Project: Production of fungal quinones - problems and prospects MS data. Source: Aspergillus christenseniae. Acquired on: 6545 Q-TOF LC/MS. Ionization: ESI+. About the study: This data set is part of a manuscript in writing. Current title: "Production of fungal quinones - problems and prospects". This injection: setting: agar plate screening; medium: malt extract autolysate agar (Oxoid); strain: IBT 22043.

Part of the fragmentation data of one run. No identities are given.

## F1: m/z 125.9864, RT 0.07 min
data = [
    (40.9686,999),
    (84.9379,222),
    (84.9590,675)
]

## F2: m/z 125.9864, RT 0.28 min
data = [
    (40.9685,896),
    (84.9362,648),
    (84.9585,999),
    (85.1909,45),
    (85.3690,44),
    (85.7561,81)
]

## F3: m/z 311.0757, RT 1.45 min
data = [
    (125.0967,25),
    (130.0503,13),
    (136.0739,35),
    (139.0575,13),
    (149.0202,341),
    (158.9945,30),
    (165.0530,124),
    (168.9819,21),
    (178.0824,16),
    (181.1864,13),
    (182.0813,314),
    (182.1971,7),
    (183.1598,16),
    (183.8808,8),
    (185.0408,304),
    (219.1099,22),
    (221.0293,28),
    (225.9798,9),
    (238.9509,12),
    (248.0925,93),
    (293.1194,14),
    (294.1003,16),
    (311.0741,999)
]

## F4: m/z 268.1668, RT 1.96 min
data = [
    (55.0162,61),
    (55.0260,9),
    (84.0781,47),
    (85.0844,26),
    (113.0031,11),
    (115.0853,43),
    (125.0699,43),
    (136.0589,80),
    (137.0227,78),
    (151.0103,10),
    (182.0804,12),
    (183.8115,13),
    (191.1166,17),
    (209.1291,422),
    (226.1554,217),
    (227.0406,48),
    (227.2171,13),
    (268.1650,999)
]

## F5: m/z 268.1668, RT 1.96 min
data = [
    (109.0466,25),
    (109.0631,118),
    (118.0317,65),
    (119.0146,43),
    (125.0699,88),
    (126.0892,92),
    (141.0632,23),
    (154.0739,36),
    (154.9718,41),
    (181.0622,59),
    (182.9029,42),
    (209.1284,999),
    (209.1586,74),
    (209.7942,28),
    (210.1305,45),
    (222.0756,57),
    (226.1547,155),
    (250.0730,55)
]

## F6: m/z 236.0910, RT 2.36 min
data = [
    (77.0383,295),
    (108.0429,615),
    (108.0834,24),
    (136.0099,151),
    (139.0576,347),
    (177.0925,659),
    (194.0663,30),
    (218.0944,292),
    (236.0902,999)
]

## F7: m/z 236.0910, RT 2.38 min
data = [
    (85.0994,911),
    (91.0524,999),
    (92.0443,64),
    (112.0844,175),
    (131.0458,221),
    (132.0445,336),
    (167.0308,248),
    (194.0807,108),
    (236.0902,525)
]

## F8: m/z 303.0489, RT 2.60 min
data = [
    (63.0358,46),
    (70.0652,256),
    (86.0603,32),
    (88.0369,32),
    (144.0997,862),
    (144.1778,44),
    (161.0011,22),
    (166.0841,79),
    (176.9639,30),
    (181.1360,25),
    (191.0793,92),
    (243.0394,41),
    (257.0785,89),
    (285.1292,83),
    (303.0466,999)
]

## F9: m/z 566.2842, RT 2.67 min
data = [
    (86.0952,70),
    (109.0268,22),
    (186.2212,22),
    (211.1415,20),
    (245.1128,999),
    (342.1645,33),
    (358.1975,168),
    (419.2303,29),
    (482.9822,35),
    (548.2706,49),
    (566.2811,917)
]

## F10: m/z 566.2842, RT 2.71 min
data = [
    (70.0653,30),
    (144.0791,22),
    (209.0939,20),
    (227.1028,33),
    (245.1133,999),
    (358.1993,123),
    (359.2067,28),
    (484.1305,35),
    (548.2688,48),
    (566.2816,654)
]

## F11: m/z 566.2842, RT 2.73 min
data = [
    (70.0636,87),
    (193.0497,23),
    (199.1059,88),
    (227.0988,61),
    (245.1127,999),
    (291.1367,21),
    (304.3193,20),
    (328.0986,20),
    (358.1991,181),
    (360.2611,32),
    (362.1660,32),
    (368.1656,56),
    (407.3877,50),
    (455.1546,22),
    (548.2681,46),
    (566.2811,609)
]

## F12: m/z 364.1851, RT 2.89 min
data = [
    (70.0632,280),
    (140.0664,272),
    (140.8975,58),
    (181.0937,96),
    (193.1368,82),
    (215.1396,152),
    (216.1407,230),
    (219.0655,97),
    (219.1073,329),
    (219.1380,104),
    (247.1046,365),
    (260.1249,126),
    (265.1147,999),
    (276.9788,161),
    (285.0714,51),
    (318.0940,90),
    (329.0714,24),
    (364.1863,518)
]

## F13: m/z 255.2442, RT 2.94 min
data = [
    (86.0574,25),
    (131.0181,28),
    (138.0898,14),
    (182.1875,41),
    (213.2324,62),
    (224.2008,109),
    (233.0399,30),
    (245.1255,22),
    (255.2431,999)
]

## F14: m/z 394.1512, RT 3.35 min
data = [
    (166.0853,64),
    (223.0654,17),
    (224.1278,20),
    (229.1348,15),
    (235.1412,35),
    (249.1609,128),
    (277.1566,31),
    (292.0813,13),
    (346.8047,15),
    (348.1439,556),
    (348.3309,19),
    (348.9949,36),
    (349.1443,12),
    (376.1413,44),
    (394.1488,999)
]

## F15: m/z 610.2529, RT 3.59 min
data = [
    (136.0748,208),
    (157.0575,228),
    (215.1025,855),
    (233.0881,237),
    (268.0755,66),
    (274.1172,164),
    (277.1187,135),
    (282.1261,96),
    (319.1291,497),
    (320.1368,92),
    (326.1096,280),
    (341.1176,56),
    (387.1629,102),
    (399.1661,118),
    (415.1590,66),
    (424.1648,71),
    (445.1507,647),
    (462.1963,74),
    (463.1617,708),
    (478.1183,59),
    (485.1803,294),
    (488.2212,69),
    (493.2057,200),
    (503.1907,940),
    (509.5892,55),
    (516.4935,55),
    (521.2021,999),
    (522.3328,67),
    (522.5671,72),
    (522.9938,58),
    (534.1978,109),
    (564.9902,291),
    (592.2378,942),
    (593.2202,58),
    (595.8893,56),
    (610.2505,240)
]

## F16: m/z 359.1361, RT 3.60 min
data = [
    (132.8520,90),
    (138.0523,146),
    (138.9706,95),
    (138.9844,22),
    (157.0625,73),
    (182.0797,73),
    (195.0659,131),
    (198.0643,549),
    (200.0922,112),
    (202.1065,46),
    (204.0966,132),
    (214.0612,924),
    (214.2630,46),
    (240.8939,21),
    (241.0714,81),
    (242.0551,992),
    (243.0655,203),
    (260.0656,346),
    (261.0746,117),
    (290.0588,25),
    (295.1157,138),
    (313.1284,825),
    (323.1002,185),
    (327.1445,100),
    (341.0991,34),
    (341.1248,999),
    (341.3289,57),
    (342.1281,55),
    (343.2728,42),
    (359.1343,169)
]

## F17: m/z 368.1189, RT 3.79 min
data = [
    (89.0419,39),
    (130.0657,23),
    (144.1032,28),
    (176.0793,46),
    (191.0515,33),
    (192.0594,137),
    (192.1740,40),
    (225.0276,22),
    (233.0628,193),
    (246.0875,23),
    (261.0569,116),
    (268.0599,41),
    (271.2026,62),
    (279.0676,999),
    (284.2720,21),
    (304.1103,30),
    (312.0522,64),
    (324.0643,74),
    (327.0479,51),
    (327.1005,52),
    (332.1601,34),
    (350.1225,54),
    (368.1157,235)
]

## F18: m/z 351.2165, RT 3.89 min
data = [
    (71.0685,334),
    (107.0486,140),
    (127.0373,101),
    (130.0625,105),
    (139.0170,120),
    (179.1564,120),
    (193.0522,142),
    (195.0640,522),
    (212.8540,55),
    (220.0590,69),
    (232.0088,152),
    (254.0784,182),
    (305.0898,62),
    (315.1928,127),
    (333.2041,781),
    (333.3940,36),
    (333.7854,26),
    (334.1455,56),
    (351.2183,999)
]

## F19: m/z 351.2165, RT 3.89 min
data = [
    (110.9737,517),
    (113.0354,204),
    (123.0799,785),
    (143.0819,634),
    (149.0589,814),
    (159.0335,999),
    (240.9738,801),
    (264.8051,264),
    (276.1676,674),
    (278.1010,172),
    (287.0529,183),
    (292.1877,704)
]

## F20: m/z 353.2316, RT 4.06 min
data = [
    (142.0333,78),
    (167.0338,110),
    (169.0709,116),
    (170.0493,42),
    (219.1372,38),
    (232.0985,68),
    (279.1042,188),
    (294.0132,8),
    (299.1877,24),
    (317.1460,61),
    (317.8745,31),
    (335.2194,62),
    (353.2287,999)
]

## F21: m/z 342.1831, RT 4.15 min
data = [
    (129.0677,143),
    (167.1422,90),
    (205.1012,39),
    (274.1088,102),
    (282.1550,241),
    (296.1860,190),
    (296.2125,39),
    (301.0981,350),
    (301.1395,143),
    (301.6740,139),
    (314.1856,999),
    (314.8168,28),
    (315.1478,42),
    (342.1805,344)
]

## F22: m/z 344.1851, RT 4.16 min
data = [
    (68.0464,29),
    (111.0441,80),
    (148.0384,27),
    (159.0424,24),
    (175.1086,21),
    (189.1245,96),
    (213.0404,50),
    (225.0082,45),
    (243.0825,15),
    (299.0888,94),
    (300.0856,111),
    (308.0765,133),
    (308.0952,20),
    (326.1013,36),
    (340.9713,16),
    (344.1823,999)
]

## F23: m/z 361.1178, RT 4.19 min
data = [
    (70.0678,16),
    (93.0681,90),
    (99.0427,72),
    (106.0734,26),
    (160.9571,22),
    (186.0712,16),
    (189.1280,16),
    (209.1137,37),
    (222.0733,78),
    (227.0450,24),
    (228.1036,31),
    (278.9834,65),
    (312.1319,67),
    (318.0813,5),
    (333.1219,162),
    (358.0342,6),
    (361.1156,999)
]

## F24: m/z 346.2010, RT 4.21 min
data = [
    (86.0940,103),
    (132.1000,125),
    (144.1197,16),
    (154.0822,15),
    (159.0391,110),
    (174.1466,102),
    (246.0824,73),
    (306.0305,25),
    (328.1145,96),
    (346.1975,999)
]

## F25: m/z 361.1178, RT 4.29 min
data = [
    (57.0692,34),
    (99.0531,113),
    (111.0397,51),
    (120.0768,57),
    (136.0336,61),
    (150.0716,25),
    (210.1194,42),
    (226.0515,99),
    (254.0780,34),
    (256.0706,28),
    (265.9330,62),
    (271.1554,78),
    (286.1458,57),
    (293.1274,44),
    (303.1166,31),
    (315.0516,121),
    (315.1162,31),
    (315.1416,7),
    (319.1115,16),
    (361.1159,999)
]

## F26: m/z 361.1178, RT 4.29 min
data = [
    (41.0369,629),
    (69.0331,999),
    (69.0561,39),
    (85.0280,613),
    (147.0450,230),
    (156.0699,80),
    (220.0842,214),
    (243.1408,703),
    (266.0089,383),
    (278.0490,125)
]

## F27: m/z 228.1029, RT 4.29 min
data = [
    (42.0325,88),
    (129.1177,67),
    (182.0961,273),
    (228.1033,999)
]

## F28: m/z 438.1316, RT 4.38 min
data = [
    (72.0799,32),
    (115.0842,47),
    (125.0583,38),
    (153.0676,70),
    (192.0656,39),
    (205.0751,106),
    (206.0818,151),
    (207.0872,56),
    (217.0743,44),
    (233.0690,28),
    (235.0881,35),
    (244.0972,21),
    (263.0807,999),
    (422.1100,23)
]

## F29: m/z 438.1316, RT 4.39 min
data = [
    (137.0788,64),
    (170.0989,57),
    (247.0867,50),
    (263.0817,572),
    (264.0803,63),
    (291.0748,999),
    (292.0826,81),
    (292.1196,25),
    (392.1203,37),
    (420.1164,116),
    (421.8619,35),
    (438.1276,185)
]

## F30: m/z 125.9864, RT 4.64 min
data = [
    (40.9685,146),
    (84.9585,999),
    (85.1204,47)
]

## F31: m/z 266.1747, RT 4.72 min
data = [
    (128.0408,126),
    (139.0398,44),
    (145.0270,38),
    (236.1173,13),
    (248.0870,26),
    (266.1734,999)
]

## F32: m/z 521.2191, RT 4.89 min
data = [
    (171.0808,31),
    (187.1101,38),
    (189.0915,40),
    (191.1064,216),
    (207.0651,76),
    (229.1225,42),
    (241.0861,35),
    (247.0954,21),
    (259.0959,999),
    (261.1120,28),
    (273.1128,46),
    (275.0541,23),
    (275.1287,160),
    (277.0696,34),
    (327.1587,42),
    (465.1534,68),
    (475.2115,294),
    (493.2225,32),
    (503.2072,42),
    (521.2173,640)
]

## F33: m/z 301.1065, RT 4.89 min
data = [
    (86.0952,561),
    (163.0411,30),
    (245.0424,999)
]

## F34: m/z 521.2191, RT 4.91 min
data = [
    (185.0970,89),
    (187.1109,67),
    (189.0910,113),
    (191.1067,286),
    (207.0649,136),
    (229.1217,97),
    (247.0584,21),
    (255.1037,20),
    (257.1186,42),
    (257.1519,33),
    (259.0959,931),
    (260.1010,40),
    (261.1117,49),
    (264.1306,22),
    (273.1098,89),
    (275.0555,41),
    (275.1265,176),
    (277.0705,20),
    (289.0710,22),
    (297.1117,20),
    (299.1266,37),
    (327.1570,30),
    (407.1492,20),
    (419.1482,33),
    (434.2106,28),
    (447.1451,45),
    (465.1541,108),
    (475.2115,340),
    (493.2226,27),
    (503.2035,78),
    (521.2166,999)
]

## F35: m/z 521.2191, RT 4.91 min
data = [
    (69.0686,23),
    (157.0996,28),
    (185.0956,39),
    (187.1113,52),
    (189.0542,59),
    (189.0898,66),
    (191.1065,194),
    (207.0649,170),
    (215.1047,32),
    (229.1217,62),
    (239.1422,28),
    (241.0854,125),
    (247.0592,31),
    (257.1168,42),
    (257.1530,26),
    (259.0959,999),
    (260.0994,35),
    (261.1125,38),
    (273.1136,21),
    (275.0553,62),
    (275.1272,48),
    (277.0702,55),
    (301.1414,31),
    (309.1461,21),
    (327.1582,47),
    (329.1047,22),
    (465.1542,31),
    (475.2106,150),
    (521.2181,37)
]

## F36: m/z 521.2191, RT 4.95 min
data = [
    (83.0851,145),
    (141.1237,60),
    (159.1165,31),
    (185.0956,79),
    (186.2221,75),
    (188.1276,104),
    (189.0912,105),
    (190.0945,146),
    (191.1041,181),
    (207.0649,60),
    (213.1261,50),
    (215.1083,56),
    (229.2428,40),
    (241.0823,230),
    (249.0731,111),
    (253.1967,140),
    (257.1196,53),
    (257.9378,49),
    (258.0327,48),
    (258.1262,60),
    (259.0974,999),
    (259.1271,53),
    (259.9232,30),
    (273.1137,59),
    (275.1283,56),
    (277.0698,157),
    (329.1010,31),
    (344.2913,59),
    (371.1479,52),
    (407.0369,37),
    (423.2830,242),
    (441.3028,28),
    (457.2137,58),
    (465.1558,152),
    (475.2134,274),
    (503.1714,35)
]

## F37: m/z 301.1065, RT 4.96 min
data = [
    (74.0221,66),
    (74.0398,9),
    (143.0474,108),
    (143.0679,8),
    (266.1848,23),
    (301.1046,999)
]

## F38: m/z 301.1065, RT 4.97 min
data = [
    (60.9569,206),
    (95.0835,420),
    (190.9987,371),
    (205.1001,477),
    (242.0762,999),
    (250.0781,51)
]

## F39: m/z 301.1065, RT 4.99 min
data = [
    (141.0905,96),
    (245.0424,63),
    (283.0883,29),
    (299.3747,23),
    (301.1041,999)
]

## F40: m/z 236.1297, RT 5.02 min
data = [
    (55.0531,20),
    (79.0531,17),
    (81.0692,76),
    (82.0713,60),
    (95.0464,19),
    (98.0962,124),
    (110.0587,83),
    (111.0428,83),
    (120.0427,20),
    (122.0960,16),
    (123.0413,17),
    (134.0938,21),
    (136.0746,40),
    (138.0541,329),
    (139.0379,29),
    (145.0895,16),
    (147.0767,18),
    (148.0405,39),
    (152.0824,11),
    (156.0658,52),
    (162.0511,15),
    (164.0686,14),
    (166.0489,361),
    (168.0630,31),
    (180.0668,78),
    (190.1225,17),
    (191.0344,21),
    (191.0689,17),
    (201.1262,13),
    (203.0951,15),
    (207.0997,12),
    (207.1205,17),
    (208.1339,36),
    (218.1158,121),
    (219.1016,20),
    (236.1283,999)
]
